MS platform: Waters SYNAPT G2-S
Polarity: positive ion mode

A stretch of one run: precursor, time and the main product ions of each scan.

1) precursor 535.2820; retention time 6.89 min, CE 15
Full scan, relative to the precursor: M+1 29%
# BIG PEAKS (>30%)
359.2521
# MID-SIZE PEAKS (5-30%)
360.2550; 535.2822
# SMALL PEAKS (<5%)
359.2164; 361.2598; 123.0268; 176.9885; 361.2317; 361.1948; 324.2890; 343.2173; 345.1236

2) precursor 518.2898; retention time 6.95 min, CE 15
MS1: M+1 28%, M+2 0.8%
# BIG PEAKS (>30%)
518.2889; 344.2177; 345.1989; 263.1299; 345.2390; 343.2173; 230.8872; 344.1897; 228.0220; 133.9807; 467.3582; 135.1191; 392.2697; 119.0519; 254.2707; 250.0633; 327.2306; 141.0195; 258.0438
# MID-SIZE PEAKS (5-30%)
257.1485; 154.9987; 345.1664; 346.2438; 209.1148; 272.1039; 355.2654; 465.2831; 203.0481; 305.2496; 357.1670; 371.1417; 196.0409; 199.0065; 344.0742; 152.1027; 173.0226

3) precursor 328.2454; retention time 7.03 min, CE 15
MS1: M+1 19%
# BIG PEAKS (>30%)
328.2441
# MID-SIZE PEAKS (5-30%)
269.1739; 215.1061; 323.9147; 144.1011; 229.1036; 208.0944; 129.0790; 149.1298; 107.0836; 201.0943; 200.0851; 194.0863; 175.2108; 167.1402; 181.0737; 200.0798; 238.1091; 287.3188; 121.0825; 236.1170; 117.8993; 286.1162; 237.1131; 198.0657; 201.0703; 273.0259; 259.1141; 138.1221; 188.0912; 208.0635; 249.8761; 227.2613; 121.9597; 196.1003; 298.1317

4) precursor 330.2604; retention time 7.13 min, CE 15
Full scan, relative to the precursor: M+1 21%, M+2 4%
# BIG PEAKS (>30%)
141.0678; 146.0628; 271.1913; 157.0985; 128.0623; 211.1476; 156.0915; 105.0695; 211.8711; 171.1190; 244.1322; 290.1039; 144.1039; 160.9927; 180.1393; 270.2408; 183.1200; 187.1494; 252.1855; 254.1607; 161.9704; 203.0674; 133.0997; 203.1062; 107.0808; 286.1902; 147.1199; 253.1897; 166.0764; 254.0945; 290.0711; 217.0534; 171.9939; 108.0882; 321.1335; 117.0698

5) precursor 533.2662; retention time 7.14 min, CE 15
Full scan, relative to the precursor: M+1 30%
# BIG PEAKS (>30%)
360.2146; 356.2763; 359.2140; 151.0386
# MID-SIZE PEAKS (5-30%)
222.1835; 361.2307; 210.1835; 357.2719; 359.2559; 349.3966; 354.2841; 210.1885; 491.2866; 357.2836; 517.2321; 422.0892; 533.2690; 489.7361; 358.2824; 102.0910; 227.0343; 181.1040; 135.0425; 436.2765; 356.9958; 149.0627; 185.0594; 357.1960; 421.7776; 469.2264; 277.7987; 143.0480; 272.0786; 451.2963; 359.2477; 114.1475

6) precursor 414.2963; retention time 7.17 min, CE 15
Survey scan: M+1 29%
# BIG PEAKS (>30%)
321.2578; 339.2654; 158.0799; 121.1017; 119.0869; 373.6512; 145.1002; 105.0699; 371.9854; 199.1447; 414.2965; 109.0503; 241.1686; 211.1472; 149.0945; 109.1016; 294.1869; 227.1815; 210.1099; 147.1175; 171.0847; 319.3284; 185.1319; 191.1077; 371.2400; 193.0815; 279.9393; 107.0870; 126.8374; 194.9883; 284.0718; 170.0956; 254.0355; 276.7487; 360.2910; 135.1156

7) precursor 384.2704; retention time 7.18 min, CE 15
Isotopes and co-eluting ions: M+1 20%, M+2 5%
# BIG PEAKS (>30%)
384.2725; 158.9719; 184.1293; 121.1028; 119.0832; 121.0595
# MID-SIZE PEAKS (5-30%)
122.9728; 233.0830; 307.1888; 366.2187; 185.1080; 107.0861; 123.9683; 167.0834; 231.0834; 348.1866; 157.1010; 203.0793; 227.1399; 283.1223; 225.1581; 107.0492; 223.1316; 282.2294; 319.1508; 359.2601; 229.0477; 284.7906; 352.0351; 358.0038; 172.9912; 276.8689; 302.3218; 163.9763; 137.1282; 212.0823

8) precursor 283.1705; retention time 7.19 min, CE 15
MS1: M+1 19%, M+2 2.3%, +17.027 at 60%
# BIG PEAKS (>30%)
105.0681; 107.0845; 189.1613; 181.0454; 181.0544; 212.1409; 134.0931; 184.8597; 175.1449; 133.1008; 109.1040; 281.1033; 121.1028; 136.9510; 195.0732; 169.0928; 173.8642; 228.0862; 239.0938; 157.1011; 167.0376; 161.1313; 175.1510
# MID-SIZE PEAKS (5-30%)
135.1134; 150.0995; 210.0497; 174.8609; 225.0728; 216.1817; 115.0529; 181.1273; 145.0631; 161.0260; 201.1590; 163.0736; 265.0908

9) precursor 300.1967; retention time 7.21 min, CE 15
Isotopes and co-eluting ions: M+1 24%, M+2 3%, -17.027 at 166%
# BIG PEAKS (>30%)
141.0689; 145.1000; 175.1436; 153.0703; 225.1677; 175.1507; 176.9050; 199.1113
# MID-SIZE PEAKS (5-30%)
138.0917; 176.8522; 202.1534; 197.0919; 245.2247; 170.0965; 121.1004; 129.0685; 219.0641; 112.0733; 116.0576; 193.0474; 122.1053; 152.0677; 154.0000; 227.1820; 260.1664; 169.0637; 214.0983; 157.1008; 196.0899; 105.0671; 169.0992; 143.0793; 198.1019; 221.1246; 218.1623; 120.9968

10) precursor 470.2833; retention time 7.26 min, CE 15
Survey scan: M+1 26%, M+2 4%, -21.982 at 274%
# BIG PEAKS (>30%)
277.1454; 470.2832; 293.2064; 297.1155
# MID-SIZE PEAKS (5-30%)
170.9288; 341.1852; 349.1136; 164.9153; 173.0956; 220.2660; 261.0738; 326.1505; 341.1758; 347.1577; 365.7543; 396.2598; 200.0177; 243.2120; 300.9618; 135.1173; 199.0732; 261.1100; 335.7779; 350.7205; 178.0253; 296.1002; 339.9177; 270.9373; 282.8402; 144.9317; 179.0340; 184.8887; 293.2498; 369.1747; 273.0530; 229.0314

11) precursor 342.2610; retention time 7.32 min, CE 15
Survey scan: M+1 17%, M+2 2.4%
# BIG PEAKS (>30%)
177.9453; 220.9736; 199.1665; 169.0988; 108.0360; 217.0412; 255.8675; 326.2057; 214.9121; 216.7629; 297.1634; 117.9234; 150.9175; 295.9684; 326.2136; 129.0728; 198.1305; 199.0730; 284.1899; 319.7331; 338.0627; 119.0838; 240.2304; 176.9837; 273.1642; 149.0732; 185.0570; 208.0845; 288.2676; 210.8488; 124.8945; 240.0945; 132.8267; 215.0660; 215.1757
# MID-SIZE PEAKS (5-30%)
123.1155

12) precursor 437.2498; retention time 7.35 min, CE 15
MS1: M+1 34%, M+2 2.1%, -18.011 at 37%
# BIG PEAKS (>30%)
145.1030; 240.8557; 253.1584; 119.0883; 188.1502; 380.1605; 265.1716; 165.8399; 213.1096; 359.2032; 151.0786; 211.0933; 230.1175; 432.9504; 125.0586; 127.9503; 165.0552; 311.1921; 327.1853; 218.0587; 121.1014; 141.9825; 257.1212; 335.0019; 174.1241; 261.1829; 251.9497
# MID-SIZE PEAKS (5-30%)
263.2026; 267.1416; 379.1135; 397.1349; 124.9877; 149.1359; 179.0730; 251.0398

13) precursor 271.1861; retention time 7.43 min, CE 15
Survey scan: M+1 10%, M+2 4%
# BIG PEAKS (>30%)
271.1896; 131.0838; 145.1018; 158.9735; 229.1206; 141.8800; 227.9575; 262.8668; 187.1497; 150.9149; 165.0687; 180.0846; 193.1594; 217.1018; 171.1132; 128.9111; 186.1318; 158.0915; 121.0642; 196.9310

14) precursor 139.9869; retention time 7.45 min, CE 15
# BIG PEAKS (>30%)
131.0357; 115.0539; 128.8772; 102.1083; 118.8644; 116.0835; 107.9156
# MID-SIZE PEAKS (5-30%)
111.8496; 103.9567; 128.0609; 106.0811; 107.0987; 124.0525; 105.1101; 129.9184; 124.0767

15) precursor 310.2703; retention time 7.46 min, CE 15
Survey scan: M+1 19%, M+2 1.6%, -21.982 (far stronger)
# BIG PEAKS (>30%)
310.2680
# MID-SIZE PEAKS (5-30%)
131.0861; 143.1134; 240.0712; 141.0663; 231.8877; 152.0579; 155.8598; 209.8776; 120.0440; 163.1077; 250.8994; 182.0995; 194.9691; 126.9848; 143.0854; 190.0776; 220.0999; 221.0187; 209.8699; 223.1146; 233.9326; 209.0833; 242.1387; 199.1828; 210.7517; 284.7700; 143.1781; 148.9225; 250.0816

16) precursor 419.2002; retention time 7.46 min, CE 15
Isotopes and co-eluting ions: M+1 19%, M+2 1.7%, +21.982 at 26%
# BIG PEAKS (>30%)
419.1941; 319.1326; 299.9018; 351.9308
# MID-SIZE PEAKS (5-30%)
326.2797; 121.1005; 304.2694; 199.0244; 161.0565; 245.1111; 339.6958; 116.9234; 217.0347; 400.2637; 183.1124; 281.8074; 352.0462; 105.0680; 143.0878; 147.0594; 346.6702; 236.1708; 415.9364; 159.0763; 321.8899; 383.1705; 259.1651; 286.1902; 351.9820; 316.0466; 414.8138; 239.1019; 334.0880; 156.9801; 217.0241; 241.0015

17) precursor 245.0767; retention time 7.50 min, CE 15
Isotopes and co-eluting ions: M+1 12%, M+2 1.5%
# BIG PEAKS (>30%)
163.1126; 180.1677; 237.7924; 120.9153; 161.1973; 167.0466; 149.1933; 229.1041; 160.0679; 198.8787; 232.8008; 212.7732; 149.0931; 131.0687; 148.1105; 161.9740; 228.9068; 202.0938; 231.1493; 168.1360; 147.1158; 210.7817; 212.7955; 118.8334; 182.7781; 195.0170; 160.0900; 160.8848; 161.8876; 163.9821; 142.1418; 169.0650; 102.9214; 117.9560; 212.8216; 117.0701

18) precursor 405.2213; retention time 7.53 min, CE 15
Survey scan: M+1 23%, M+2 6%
# BIG PEAKS (>30%)
405.2235; 405.2161
# MID-SIZE PEAKS (5-30%)
387.2068; 176.1095; 339.1471; 302.1802; 131.0866; 157.0626; 196.1107; 167.0779; 195.1516; 173.1261; 175.0728; 250.9584; 142.0779; 125.0944; 375.1822; 233.1504; 279.3200; 261.0635; 361.9544; 301.8497; 345.8604; 175.1455; 324.1557; 333.0934; 387.2451; 249.1423; 304.7919

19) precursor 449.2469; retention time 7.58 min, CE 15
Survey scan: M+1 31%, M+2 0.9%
# BIG PEAKS (>30%)
449.2511; 449.2407; 431.2369
# MID-SIZE PEAKS (5-30%)
376.1836; 252.0501; 361.1456; 334.9800; 104.9484; 219.1946; 329.1957; 416.3443; 373.2297; 390.9935; 355.9931; 229.0831; 425.0479; 390.2698; 198.1240; 332.2122; 319.2672; 371.9928; 185.0423; 342.6807; 243.1252; 347.1438; 445.9106; 174.0565; 293.2326; 356.6630; 406.9515; 113.9741; 188.9938; 364.8751; 407.3642; 211.8114; 233.2213

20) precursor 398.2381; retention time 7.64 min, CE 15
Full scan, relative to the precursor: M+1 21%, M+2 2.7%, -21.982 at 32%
# BIG PEAKS (>30%)
398.2382

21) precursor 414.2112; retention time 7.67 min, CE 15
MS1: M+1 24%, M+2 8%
# BIG PEAKS (>30%)
414.2110
# SMALL PEAKS (<5%)
320.2024; 347.8974; 184.1225; 273.2262; 211.1645; 386.4539; 323.8343; 118.9172; 235.2077; 109.0967

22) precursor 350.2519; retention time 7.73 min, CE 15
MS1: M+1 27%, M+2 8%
# BIG PEAKS (>30%)
147.9785; 215.0983; 123.0145; 179.0890; 144.0553; 323.1477; 164.1166; 116.0954; 241.1508; 193.0475; 191.1105; 219.1709; 249.0433; 247.1164; 115.0931; 269.1162; 115.0601; 244.1335; 267.2094

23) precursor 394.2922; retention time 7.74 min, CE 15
# BIG PEAKS (>30%)
157.0620; 224.8986; 300.7985; 328.8483; 177.0663; 191.0516; 221.0549; 354.1790; 361.3593; 213.0588; 227.0293; 333.1194; 125.0230; 324.1892; 310.2552; 222.0849; 143.0002

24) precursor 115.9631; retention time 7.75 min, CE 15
# BIG PEAKS (>30%)
115.1632

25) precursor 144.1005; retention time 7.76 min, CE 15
# BIG PEAKS (>30%)
102.0470

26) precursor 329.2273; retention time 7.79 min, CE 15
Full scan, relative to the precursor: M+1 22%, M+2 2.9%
# BIG PEAKS (>30%)
329.2251; 151.8585
# MID-SIZE PEAKS (5-30%)
148.0397; 233.2755; 226.0890; 204.8317; 146.0576; 299.3412; 294.0182; 268.1206; 312.1853; 110.0489; 262.7857; 310.9098; 164.8722; 287.2123; 109.9806; 254.2439; 259.1677; 257.1047; 128.0485; 145.0517; 268.2637; 114.8940; 291.1194; 307.0721

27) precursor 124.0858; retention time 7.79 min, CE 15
# BIG PEAKS (>30%)
124.0864

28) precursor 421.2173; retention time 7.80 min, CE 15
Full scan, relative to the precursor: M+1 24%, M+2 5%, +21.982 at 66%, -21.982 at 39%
# BIG PEAKS (>30%)
217.0312; 235.1476; 348.8112; 142.0779; 266.8705; 361.2388; 271.9707; 321.0981; 132.9008; 268.9473; 292.2252; 321.1407; 421.2176; 259.1524; 253.7604; 277.1427; 388.0437
# MID-SIZE PEAKS (5-30%)
145.0671; 149.0212; 311.1335

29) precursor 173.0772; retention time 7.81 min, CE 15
# BIG PEAKS (>30%)
144.0784; 137.0942
# MID-SIZE PEAKS (5-30%)
133.8576

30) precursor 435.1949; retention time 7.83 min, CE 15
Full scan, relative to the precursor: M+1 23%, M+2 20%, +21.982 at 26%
# BIG PEAKS (>30%)
315.0060; 231.2480; 113.1396; 409.4210; 149.9068; 317.7632; 404.9995; 293.2646; 239.7444; 345.9478; 393.3841; 354.9360; 416.9755; 198.8588; 322.6746; 425.2159; 168.8339; 388.8153; 293.1122; 306.6987; 223.2601; 259.1652; 359.1774; 375.3098; 404.0900; 263.9789; 358.8709; 141.0595; 173.0658; 254.2033; 265.0554; 311.2171; 372.7268; 167.1685; 290.8067; 347.1999

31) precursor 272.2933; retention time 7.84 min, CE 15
# BIG PEAKS (>30%)
208.1931; 208.9855; 217.2417; 231.1309; 229.1405; 181.0804; 232.1376; 207.1479
# MID-SIZE PEAKS (5-30%)
196.1112; 201.1286; 227.8372; 229.1786; 270.7541; 131.0827; 211.9833; 158.9726; 197.1312; 173.1318; 199.1130; 101.0745; 212.0135

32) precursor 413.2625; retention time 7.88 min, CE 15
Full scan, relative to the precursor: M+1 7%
# BIG PEAKS (>30%)
413.2593; 214.9921; 237.1408; 277.0873; 161.1296; 205.0256; 297.2316; 298.2399; 229.1137; 319.2048; 238.8341; 270.0978; 110.0956; 123.9833; 313.0621; 319.9521; 369.0256; 315.8933

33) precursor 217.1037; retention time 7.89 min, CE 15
# BIG PEAKS (>30%)
171.0877; 141.0715; 189.0660; 128.0618; 185.0591; 131.0606

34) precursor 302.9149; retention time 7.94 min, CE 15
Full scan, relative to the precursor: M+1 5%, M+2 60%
# BIG PEAKS (>30%)
212.2373
# MID-SIZE PEAKS (5-30%)
213.2366; 245.0743; 215.1292; 187.8048; 121.0620
# SMALL PEAKS (<5%)
213.0538; 174.0890; 123.0008; 275.2415; 184.8834; 130.0667

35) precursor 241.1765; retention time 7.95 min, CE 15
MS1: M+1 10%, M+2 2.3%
# BIG PEAKS (>30%)
169.0811; 147.9780; 202.1183; 226.1368; 118.0742; 119.0147

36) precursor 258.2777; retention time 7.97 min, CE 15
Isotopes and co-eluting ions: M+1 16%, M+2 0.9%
# BIG PEAKS (>30%)
258.2781; 240.2676
# MID-SIZE PEAKS (5-30%)
219.9758; 131.8937; 159.0796; 199.2332; 104.9305; 237.8666; 109.9388; 151.0624; 214.9785; 232.9308; 110.9632; 150.9637; 223.9749; 183.1450; 135.8681; 100.0254; 188.9751; 221.2252; 245.8683; 123.8577; 161.9009; 213.1721; 169.9968; 186.2077; 199.1001; 236.2917; 128.0178; 134.1671; 213.1181; 100.9713; 120.1443; 203.8468; 155.0870; 175.0785

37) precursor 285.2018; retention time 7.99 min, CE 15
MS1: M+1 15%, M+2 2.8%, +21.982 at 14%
# BIG PEAKS (>30%)
265.7318; 155.0810; 226.1034; 115.9623; 106.0852; 207.2560; 227.1991; 181.0633; 183.1854; 197.0838; 174.8616; 268.2960; 268.3031; 281.2446; 244.0236; 168.8431; 128.0020; 206.0626; 285.2055; 166.0557; 227.8336; 119.8768; 174.0876

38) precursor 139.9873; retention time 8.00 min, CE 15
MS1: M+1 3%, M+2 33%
# BIG PEAKS (>30%)
100.9571; 101.6430

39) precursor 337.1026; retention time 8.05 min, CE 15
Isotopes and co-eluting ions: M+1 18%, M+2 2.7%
# BIG PEAKS (>30%)
337.1062; 337.0990
# MID-SIZE PEAKS (5-30%)
124.0319; 189.1474; 262.2740; 334.2031; 210.0468; 229.9468; 278.2674; 172.1873; 265.1836; 109.1303; 183.7992; 261.7180; 319.2604; 207.1147; 169.2006; 172.2092; 138.1587; 127.8615; 300.3706; 310.2908; 335.3083; 251.0106; 302.2031; 310.2805; 187.0797; 258.9251; 267.1730; 317.8232; 335.0731; 139.8917; 172.8561; 200.9060; 290.0411; 104.9083

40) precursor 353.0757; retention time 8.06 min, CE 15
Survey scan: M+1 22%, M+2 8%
# BIG PEAKS (>30%)
277.1553; 230.1384; 285.8260; 169.0158; 132.8848; 316.3385; 218.8945; 345.7566; 109.0629; 267.0982; 198.0876; 272.9160; 338.3682; 165.8935
# MID-SIZE PEAKS (5-30%)
173.1281; 231.1487; 181.8666; 192.8275; 198.1383; 212.1128; 289.1360; 297.9290; 155.2017; 164.8747; 252.1528
